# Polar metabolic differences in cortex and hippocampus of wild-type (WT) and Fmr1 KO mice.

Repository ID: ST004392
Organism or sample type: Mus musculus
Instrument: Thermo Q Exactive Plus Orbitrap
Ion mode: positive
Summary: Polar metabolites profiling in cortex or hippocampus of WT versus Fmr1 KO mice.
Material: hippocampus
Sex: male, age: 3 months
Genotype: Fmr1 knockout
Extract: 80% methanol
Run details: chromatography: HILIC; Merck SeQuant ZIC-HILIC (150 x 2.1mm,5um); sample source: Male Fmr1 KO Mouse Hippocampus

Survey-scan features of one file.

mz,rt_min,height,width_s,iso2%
173.081,3.73,7.4e4,27,-
297.242,3.73,5.6e4,52,-
140.107,3.73,4.9e4,12,-
290.269,3.73,4.6e4,16,-
314.268,3.73,4.4e4,19,-
202.217,3.73,4.1e4,12,-
210.112,3.73,3.7e4,7,-
463.160,3.75,5.1e4,22,-
139.075,3.75,4.9e4,23,-
153.091,3.75,4.6e4,12,-
228.196,3.75,4.3e4,39,-
182.081,3.75,3.9e4,13,-
111.117,3.75,3.1e4,10,-
172.112,3.77,4.9e5,6,-
530.529,3.77,4.8e5,12,-
183.186,3.77,3.9e5,6,-
435.167,3.77,3.6e5,9,-
243.185,3.77,3.0e5,6,-
423.130,3.77,1.8e5,9,-
112.095,3.77,1.8e5,6,-
444.404,3.77,1.8e5,7,-
169.133,3.77,1.8e5,9,-
133.076,3.77,1.8e5,7,-
200.143,3.77,1.7e5,7,-
382.041,3.77,1.6e5,19,-
411.094,3.77,1.3e5,23,-
111.044,3.77,1.2e5,23,-
180.088,3.77,1.1e5,25,-
105.111,3.77,9.0e4,6,-
134.060,3.77,7.9e4,64,-
198.055,3.77,7.1e4,26,-
227.102,3.77,5.5e4,32,-
124.112,3.77,5.0e4,10,-
187.144,3.77,4.4e4,25,-
230.248,3.80,2.5e5,51,-
151.061,3.80,2.0e5,20,-
168.069,3.80,1.9e5,9,-
272.078,3.80,1.8e5,27,-
131.064,3.80,1.8e5,9,-
118.123,3.80,1.2e5,39,-
268.076,3.80,1.0e5,6,-
113.071,3.80,8.5e4,49,-
95.086,3.80,7.4e4,84,-
162.055,3.80,4.1e4,10,-
101.071,3.80,3.6e4,12,-
150.055,3.82,5.1e5,26,-
146.081,3.82,1.2e5,84,-
234.159,3.82,8.8e4,52,-
115.095,3.82,8.1e4,49,-
400.243,3.82,6.6e4,45,-
450.055,3.82,3.9e4,10,-
162.109,3.82,3.3e4,13,-
168.065,3.85,4.4e5,23,-
212.164,3.85,5.1e4,17,-
79.022,3.85,3.5e4,20,-
312.130,3.87,1.4e5,26,-
136.067,3.89,9.9e4,13,-
151.116,3.89,9.3e4,19,-
268.245,3.89,7.8e4,17,-
948.326,3.89,5.9e4,64,-
98.060,3.89,5.6e4,51,-
209.102,3.89,5.0e4,17,-
137.059,3.92,3.1e5,19,-
242.174,3.92,4.2e4,32,-
119.086,3.94,4.8e5,42,-
172.112,3.94,4.8e5,9,-
371.081,3.94,2.0e5,37,-
189.123,3.97,1.4e5,72,-
164.092,3.97,9.0e4,20,-
183.186,3.99,3.2e5,10,-
115.123,3.99,2.9e5,68,-
73.077,3.99,2.7e5,7,-
85.076,3.99,2.1e5,7,-
180.068,3.99,1.5e5,9,-
169.061,3.99,1.4e5,39,-
293.104,3.99,1.3e5,29,-
284.961,3.99,1.0e5,128,-
132.089,3.99,8.5e4,84,-
137.071,3.99,7.9e4,23,-
346.081,3.99,5.3e4,14,-
268.080,4.01,3.5e5,22,-
268.132,4.01,2.4e5,16,-
170.081,4.01,2.4e5,50,-
269.160,4.01,1.0e5,13,-
373.079,4.01,1.0e5,37,-
175.131,4.01,5.6e4,91,-
120.066,4.01,5.3e4,10,-
159.149,4.01,4.9e4,10,-
134.071,4.01,4.6e4,14,-
268.123,4.04,5.3e5,30,-
480.195,4.04,2.6e5,33,-
268.061,4.04,2.3e5,24,-
222.116,4.04,1.9e5,26,-
234.185,4.04,6.2e4,36,-
119.035,4.06,3.4e5,19,-
160.133,4.06,1.6e5,26,-
271.598,4.06,1.6e5,23,-
251.200,4.06,6.5e4,35,-
272.096,4.09,5.1e5,22,-
489.212,4.09,1.3e5,16,-
136.056,4.09,1.0e5,10,-
136.054,4.09,8.3e4,24,-
178.072,4.09,6.6e4,22,-
182.081,4.09,3.9e4,12,-
294.100,4.11,5.6e5,30,-
543.186,4.11,1.1e5,26,-
481.187,4.11,8.9e4,26,-
241.179,4.11,7.6e4,92,-
137.068,4.11,6.4e4,29,-
88.077,4.11,5.5e4,13,-
268.152,4.13,2.5e5,24,-
268.140,4.13,1.4e5,16,-
197.128,4.13,1.0e5,27,-
72.081,4.16,5.0e5,69,-
268.057,4.16,3.1e5,17,-
156.042,4.16,2.1e5,10,-
495.200,4.16,1.5e5,24,-
131.064,4.16,1.3e5,9,-
268.245,4.16,1.3e5,16,-
264.268,4.16,1.3e5,13,-
290.086,4.16,9.6e4,20,-
180.102,4.16,9.1e4,40,-
179.120,4.16,6.7e4,35,-
191.164,4.16,6.0e4,79,-
116.062,4.16,5.9e4,72,-
129.066,4.16,5.7e4,24,-
268.127,4.18,2.9e5,23,-
268.147,4.18,2.1e5,12,-
217.118,4.18,1.6e5,35,-
212.104,4.18,1.3e5,19,-
196.133,4.18,9.6e4,35,-
156.102,4.18,8.8e4,103,-
276.180,4.21,2.1e5,59,-
260.160,4.21,1.3e5,40,-
119.049,4.21,9.9e4,66,-
236.091,4.21,7.9e4,33,-
258.108,4.21,7.0e4,19,-
127.087,4.21,6.8e4,51,-
272.185,4.21,5.5e4,17,-
116.053,4.21,4.8e4,14,-
224.914,4.23,4.7e5,10,-
226.912,4.23,4.7e5,6,-
105.954,4.23,4.5e5,6,-
278.038,4.23,4.1e5,6,-
530.529,4.23,3.7e5,6,-
112.051,4.23,3.3e5,29,-
97.076,4.23,2.7e5,127,-
172.112,4.23,2.7e5,7,-
129.048,4.23,2.4e5,7,-
94.065,4.23,2.3e5,9,-
102.055,4.23,2.2e5,26,-
213.138,4.23,2.1e5,6,-
143.118,4.23,2.0e5,7,-
229.170,4.23,1.9e5,13,-
209.107,4.23,1.5e5,10,-
409.271,4.23,1.3e5,6,-
240.142,4.23,1.2e5,82,-
128.954,4.23,1.1e5,58,-
267.963,4.23,1.0e5,14,-
150.077,4.23,1.0e5,6,-
274.165,4.23,9.0e4,29,-
109.101,4.23,8.4e4,121,-
109.076,4.23,8.0e4,42,-
136.112,4.23,7.8e4,32,-
268.051,4.23,7.8e4,20,-
108.081,4.23,7.3e4,29,-
122.060,4.23,7.1e4,14,-
126.055,4.23,6.9e4,69,-
227.102,4.23,6.7e4,39,-
225.196,4.23,6.0e4,19,-
113.110,4.23,5.9e4,7,-
176.020,4.23,5.5e4,9,-
188.107,4.23,5.4e4,10,-
73.028,4.23,5.0e4,12,-
138.068,4.23,4.2e4,14,-
92.037,4.25,4.9e5,397,-
116.107,4.25,3.5e5,43,-
96.081,4.25,3.0e5,101,-
257.113,4.25,9.9e4,33,-
154.086,4.25,6.0e4,10,-
217.107,4.25,5.3e4,32,-
142.159,4.25,5.3e4,9,-
180.067,4.25,5.3e4,12,-
297.242,4.28,9.6e4,10,-
312.362,4.28,7.8e4,19,-
180.138,4.28,6.1e4,9,-
97.065,4.28,3.0e4,10,-
88.022,4.30,5.6e5,84,-
191.048,4.30,2.8e5,22,-
178.114,4.30,8.4e4,16,-
81.070,4.30,5.7e4,30,-
310.176,4.30,5.3e4,68,-
192.986,4.33,1.2e5,20,-
239.981,4.33,9.1e4,16,-
134.118,4.33,8.7e4,42,-
148.043,4.33,8.3e4,16,-
203.091,4.33,6.2e4,9,-
118.123,4.33,4.3e4,22,-
137.059,4.35,4.0e5,30,-
134.027,4.35,2.5e5,17,-
